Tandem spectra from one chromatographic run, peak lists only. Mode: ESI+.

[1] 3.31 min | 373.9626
```text
243.0892 <100>
216.0809 <18>
173.0586 <11>
243.0134 <11>
185.1339 <10>
99.0486 <10>
149.0650 <10>
253.1253 <10>
364.7085 <9>
159.1209 <9>
```

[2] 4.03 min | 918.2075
```text
862.9366 <100>
454.9754 <99>
173.1370 <97>
876.3784 <93>
821.2341 <90>
195.1206 <88>
677.3264 <78>
748.4132 <78>
752.8682 <78>
575.3083 <75>
```

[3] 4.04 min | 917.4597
```text
642.3370 <100>
638.9409 <97>
639.2675 <95>
795.4691 <95>
357.1369 <85>
711.2228 <85>
321.2178 <82>
870.6857 <82>
886.5118 <82>
618.0164 <79>
```

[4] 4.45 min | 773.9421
```text
480.2769 <100>
481.2808 <42>
462.2664 <36>
482.2820 <26>
516.2955 <20>
337.2524 <19>
554.2561 <19>
499.2936 <18>
463.2715 <16>
498.2877 <13>
```

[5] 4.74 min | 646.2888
```text
554.2438 <100>
555.2523 <44>
462.2657 <29>
337.2417 <18>
430.0723 <17>
197.1361 <16>
573.2745 <15>
555.3639 <15>
560.2706 <14>
556.2548 <14>
```

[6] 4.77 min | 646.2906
```text
554.2435 <100>
555.2491 <20>
556.2494 <20>
462.2625 <19>
217.0951 <15>
573.2460 <13>
537.2307 <12>
185.1015 <12>
410.2025 <10>
185.0826 <10>
```

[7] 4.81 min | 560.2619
```text
560.2610 <100>
558.2452 <18>
505.2660 <10>
368.9650 <10>
446.2074 <10>
85.0888 <10>
545.2542 <10>
557.6194 <9>
261.0742 <9>
314.1285 <8>
```

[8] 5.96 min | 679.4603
```text
679.4586 <100>
593.0604 <14>
197.1304 <14>
142.9526 <13>
332.3676 <13>
595.2505 <12>
371.2018 <12>
324.8618 <11>
352.2623 <11>
338.9520 <10>
```

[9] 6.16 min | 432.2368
```text
119.0916 <100>
135.0852 <77>
107.0923 <27>
91.0606 <20>
129.0580 <18>
133.0720 <15>
147.0695 <13>
120.0944 <12>
108.0949 <11>
192.8642 <10>
```

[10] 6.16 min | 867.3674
```text
453.1655 <100>
454.1704 <15>
455.1702 <13>
437.1879 <9>
456.1663 <9>
453.9922 <5>
215.1341 <5>
667.9690 <4>
343.1922 <4>
453.2553 <4>
```

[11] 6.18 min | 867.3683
```text
453.1655 <100>
454.1708 <32>
455.1643 <16>
455.2167 <4>
454.2388 <4>
456.1710 <3>
519.1031 <3>
400.2742 <3>
453.0944 <3>
378.8350 <3>
```

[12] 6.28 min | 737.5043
```text
737.5045 <100>
271.1231 <17>
104.1107 <16>
543.1316 <15>
459.2180 <14>
176.1399 <13>
643.3869 <13>
184.0864 <12>
86.0654 <12>
164.9227 <12>
```

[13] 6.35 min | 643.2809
```text
283.0193 <100>
361.2728 <35>
286.9965 <35>
362.2770 <27>
438.1028 <20>
370.6586 <20>
301.0111 <19>
267.1311 <19>
309.2716 <19>
641.2445 <19>
```

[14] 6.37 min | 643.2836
```text
283.0185 <100>
361.2713 <34>
385.2708 <26>
643.2827 <21>
363.2751 <18>
91.0569 <14>
99.0546 <14>
338.2937 <12>
151.1497 <12>
473.5290 <12>
```

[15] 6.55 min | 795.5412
```text
795.5419 <100>
184.0790 <30>
437.2086 <15>
136.0813 <15>
159.1562 <13>
567.3182 <12>
104.1143 <12>
522.2524 <12>
86.1169 <12>
159.0710 <12>
```

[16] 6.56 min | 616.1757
```text
616.1771 <100>
557.1631 <37>
558.1718 <19>
513.2253 <11>
117.1009 <10>
199.9819 <9>
614.1778 <9>
581.7107 <9>
552.1878 <8>
361.2321 <8>
```

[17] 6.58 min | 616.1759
```text
616.1750 <100>
557.1643 <20>
558.1633 <13>
614.1802 <8>
314.2768 <7>
526.7134 <7>
555.0270 <7>
104.1126 <7>
394.2883 <7>
557.3147 <7>
```

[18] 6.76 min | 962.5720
```text
454.2921 <100>
313.2755 <34>
436.2834 <27>
455.2929 <22>
393.2483 <21>
456.2996 <19>
413.1913 <16>
476.2711 <14>
437.2833 <14>
291.1844 <11>
```

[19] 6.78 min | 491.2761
```text
184.0748 <100>
104.1136 <33>
437.1888 <18>
390.1861 <16>
419.1770 <16>
155.0132 <15>
258.1214 <15>
337.2754 <15>
95.0970 <15>
125.0075 <15>
```

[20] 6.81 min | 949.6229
```text
496.3375 <100>
497.3420 <25>
518.3215 <17>
104.1161 <10>
184.0762 <9>
519.3364 <9>
398.0030 <8>
495.2357 <6>
391.1955 <6>
633.2754 <6>
```

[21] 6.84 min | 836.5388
```text
518.3227 <100>
519.3225 <39>
459.2437 <19>
373.2537 <17>
104.1093 <16>
461.2480 <13>
768.8018 <11>
537.4054 <11>
473.1351 <11>
708.0505 <11>
```

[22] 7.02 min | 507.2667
```text
313.2705 <100>
184.0788 <56>
195.0033 <35>
507.2658 <24>
275.2029 <17>
125.0033 <16>
176.9991 <15>
395.3150 <14>
104.1170 <14>
247.2475 <14>
```

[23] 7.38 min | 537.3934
```text
537.3945 <100>
338.1807 <23>
262.1418 <21>
102.0582 <19>
148.0113 <19>
315.1619 <18>
131.0370 <16>
341.3039 <16>
251.1307 <15>
404.1899 <15>
```

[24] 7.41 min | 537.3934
```text
537.3894 <100>
109.1074 <15>
495.2537 <15>
165.0423 <14>
248.9147 <14>
323.2804 <14>
443.6917 <13>
95.0892 <13>
298.7048 <13>
176.9900 <13>
```

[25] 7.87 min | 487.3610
```text
487.3561 <100>
485.3418 <16>
469.3211 <10>
352.2107 <9>
210.0567 <8>
401.2659 <8>
348.0263 <8>
136.9522 <8>
164.9189 <8>
291.3100 <8>
```

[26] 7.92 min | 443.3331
```text
443.3303 <100>
289.1150 <10>
373.3147 <10>
399.2328 <10>
441.2924 <9>
283.1635 <8>
217.0800 <8>
174.9988 <8>
345.1869 <7>
195.1203 <7>
```

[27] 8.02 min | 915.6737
```text
537.3951 <100>
538.3962 <34>
539.3955 <15>
401.2645 <9>
540.4097 <9>
377.2678 <8>
402.2711 <5>
291.1879 <4>
479.0432 <3>
539.2093 <3>
```

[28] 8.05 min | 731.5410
```text
377.2652 <100>
378.2685 <32>
184.0747 <16>
401.2638 <14>
379.2666 <14>
538.3963 <11>
378.3254 <10>
368.0565 <10>
172.1236 <9>
243.0162 <9>
```

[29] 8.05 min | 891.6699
```text
537.3935 <100>
538.3962 <47>
401.2658 <21>
402.2673 <16>
413.1948 <14>
515.2578 <12>
377.2595 <11>
539.3910 <10>
538.1926 <9>
516.2645 <8>
```

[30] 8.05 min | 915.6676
```text
537.3914 <100>
538.3980 <45>
539.3961 <12>
401.2650 <10>
402.2712 <4>
537.2497 <3>
```

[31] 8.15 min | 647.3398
```text
647.3404 <100>
347.1949 <61>
377.2595 <15>
132.1037 <13>
348.1969 <13>
293.2116 <11>
341.1831 <8>
359.1867 <8>
343.2207 <7>
184.0831 <6>
```

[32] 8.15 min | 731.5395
```text
377.2641 <100>
378.2689 <48>
347.1949 <17>
341.1765 <9>
184.0766 <8>
159.0706 <7>
407.2642 <7>
357.1440 <7>
175.1409 <6>
355.9954 <6>
```

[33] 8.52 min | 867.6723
```text
537.3928 <100>
538.3958 <41>
539.3978 <14>
350.2709 <6>
329.9049 <5>
379.2672 <4>
537.9686 <4>
537.4675 <4>
147.9412 <4>
221.1854 <3>
```

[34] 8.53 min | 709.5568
```text
353.2658 <100>
379.2811 <86>
380.2827 <36>
354.2690 <28>
355.2798 <10>
378.3022 <10>
352.2460 <9>
351.2496 <8>
373.2466 <8>
385.2896 <8>
```

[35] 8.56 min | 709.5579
```text
353.2662 <100>
379.2801 <78>
351.2506 <28>
354.2713 <23>
380.2867 <19>
350.2719 <7>
381.2879 <7>
379.3448 <5>
319.1266 <4>
354.1611 <4>
```

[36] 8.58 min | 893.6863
```text
537.3925 <100>
538.3971 <27>
539.3950 <11>
375.2884 <9>
540.3931 <8>
377.2675 <8>
377.3044 <7>
378.2930 <6>
537.4885 <5>
307.1289 <5>
```

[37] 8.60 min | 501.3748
```text
501.3746 <100>
111.0867 <12>
168.0977 <10>
157.1563 <10>
184.9528 <10>
441.2319 <9>
145.1236 <9>
197.0943 <9>
473.5204 <9>
184.0888 <9>
```

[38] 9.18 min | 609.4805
```text
327.2263 <100>
328.2291 <47>
258.9680 <15>
117.0965 <14>
262.9111 <14>
327.2827 <14>
197.0829 <14>
443.3521 <14>
123.0442 <14>
247.1645 <13>
```

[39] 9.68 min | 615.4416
```text
615.4417 <100>
132.0424 <16>
200.0749 <15>
183.0709 <14>
330.2480 <13>
613.3428 <13>
402.2940 <13>
271.1097 <13>
98.1094 <13>
323.2271 <12>
```

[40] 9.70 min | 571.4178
```text
571.4196 <100>
569.3743 <22>
569.4083 <17>
569.3050 <17>
527.3801 <15>
347.2963 <14>
227.1945 <13>
402.0630 <13>
239.0974 <12>
106.0299 <12>
```

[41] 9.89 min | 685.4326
```text
685.4288 <100>
227.1340 <16>
683.4406 <14>
332.1573 <12>
151.1495 <11>
310.1913 <11>
405.2169 <11>
153.0616 <11>
681.7045 <11>
417.2900 <10>
```

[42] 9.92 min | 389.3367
```text
149.0271 <100>
319.1436 <11>
387.2286 <10>
205.1786 <9>
346.2698 <9>
387.1913 <9>
222.1584 <9>
190.9090 <8>
95.0890 <8>
341.1975 <8>
```

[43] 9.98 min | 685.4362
```text
685.4349 <100>
302.8492 <6>
405.2103 <6>
683.4314 <6>
101.0689 <6>
337.1512 <6>
519.3451 <6>
190.9059 <6>
631.4026 <6>
657.0370 <6>
```

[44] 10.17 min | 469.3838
```text
469.3858 <100>
240.2229 <10>
137.1310 <9>
263.9982 <9>
111.0843 <9>
433.2971 <8>
203.0799 <8>
111.1199 <8>
89.0724 <8>
196.0961 <7>
```

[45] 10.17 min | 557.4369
```text
557.4374 <100>
193.0075 <10>
236.0664 <9>
344.7365 <9>
163.0841 <9>
218.8937 <9>
221.1227 <9>
330.0412 <8>
271.0598 <8>
374.2294 <8>
```

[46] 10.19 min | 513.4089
```text
513.4073 <100>
273.8156 <11>
511.4081 <11>
399.2206 <9>
511.3239 <9>
110.0747 <9>
233.0827 <9>
95.0929 <8>
318.0896 <8>
411.3255 <8>
```

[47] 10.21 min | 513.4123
```text
513.4100 <100>
256.2627 <14>
469.3118 <9>
340.2783 <7>
344.0766 <7>
361.7837 <7>
363.8131 <7>
371.1655 <7>
465.3928 <7>
171.9751 <7>
```

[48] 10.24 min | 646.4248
```text
646.4304 <100>
157.1265 <27>
371.1578 <23>
387.1531 <20>
546.3723 <20>
87.0527 <19>
351.7446 <19>
443.2275 <18>
304.9731 <18>
423.2814 <18>
```

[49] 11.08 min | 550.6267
```text
313.1809 <100>
550.6244 <48>
548.6999 <15>
314.1894 <15>
124.0918 <10>
198.0780 <10>
422.3455 <10>
490.0128 <9>
548.4205 <9>
161.0199 <9>
```

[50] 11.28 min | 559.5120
```text
559.5150 <100>
194.0396 <24>
173.9989 <23>
445.2679 <20>
181.9699 <20>
169.2182 <19>
247.1135 <19>
221.0022 <18>
471.2311 <18>
217.1217 <18>
```

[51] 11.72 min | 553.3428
```text
550.6243 <100>
223.8869 <25>
551.6289 <22>
184.8898 <21>
141.1713 <20>
150.0716 <19>
479.1783 <19>
234.0741 <18>
493.2878 <18>
99.1240 <17>
```

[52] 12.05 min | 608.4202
```text
608.4132 <100>
282.3153 <16>
605.4276 <16>
520.5641 <16>
454.4950 <15>
87.0492 <14>
251.2322 <14>
276.9245 <14>
355.2249 <13>
368.8937 <13>
```

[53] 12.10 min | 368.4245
```text
368.4221 <100>
140.9634 <14>
117.0106 <13>
147.1203 <12>
141.1074 <11>
183.0708 <10>
138.1270 <9>
133.0951 <9>
259.1316 <9>
284.1819 <8>
```

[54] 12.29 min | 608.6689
```text
282.3135 <100>
283.3170 <36>
520.5819 <21>
608.6668 <20>
104.0781 <19>
157.1314 <19>
447.2747 <18>
222.1767 <17>
107.9768 <16>
299.1964 <16>
```

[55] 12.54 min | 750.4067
```text
709.3790 <100>
711.3731 <95>
710.3804 <72>
712.3788 <65>
709.4691 <24>
380.2561 <20>
710.4775 <19>
162.0223 <17>
135.0072 <17>
180.9037 <17>
```

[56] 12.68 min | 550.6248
```text
550.6240 <100>
176.0658 <26>
184.8929 <20>
430.2540 <15>
256.1261 <15>
315.1125 <15>
303.1913 <14>
247.0555 <14>
548.3876 <14>
418.9938 <13>
```

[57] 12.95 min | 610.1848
```text
355.0657 <100>
282.3169 <41>
299.0568 <33>
239.0990 <32>
356.0715 <24>
418.9955 <17>
522.6006 <17>
149.0496 <16>
285.0121 <16>
400.9831 <16>
```

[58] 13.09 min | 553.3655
```text
550.6287 <100>
551.3484 <53>
551.6276 <41>
117.0989 <20>
445.1043 <19>
131.1691 <19>
273.2380 <19>
221.0022 <19>
282.0215 <19>
59.9290 <18>
```

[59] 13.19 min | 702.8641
```text
226.9540 <100>
158.9660 <28>
362.9257 <22>
294.9384 <17>
184.0745 <16>
430.9142 <15>
90.9821 <14>
246.0009 <12>
233.1830 <10>
285.1415 <10>
```

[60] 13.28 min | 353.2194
```text
148.0904 <100>
230.1427 <70>
124.0910 <18>
149.0946 <12>
262.2550 <11>
134.9500 <11>
172.0927 <11>
190.0978 <11>
252.8320 <11>
99.0074 <10>
```

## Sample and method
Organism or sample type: Mus musculus
Mass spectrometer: maXis
Preparation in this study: Frozen duodenum extracted with methanol-water (7:3); reverse-phase C18 LC-MS on a Bruker maXis impact HD, electrospray positive mode.
Material: duodenum tissue
Extract: methanol-water (7:3)
Genotype: germ free
Method: C18 reverse phase, ESI positive, maXis impact HD
Project: GF vs. SPF Mouse Duodenum
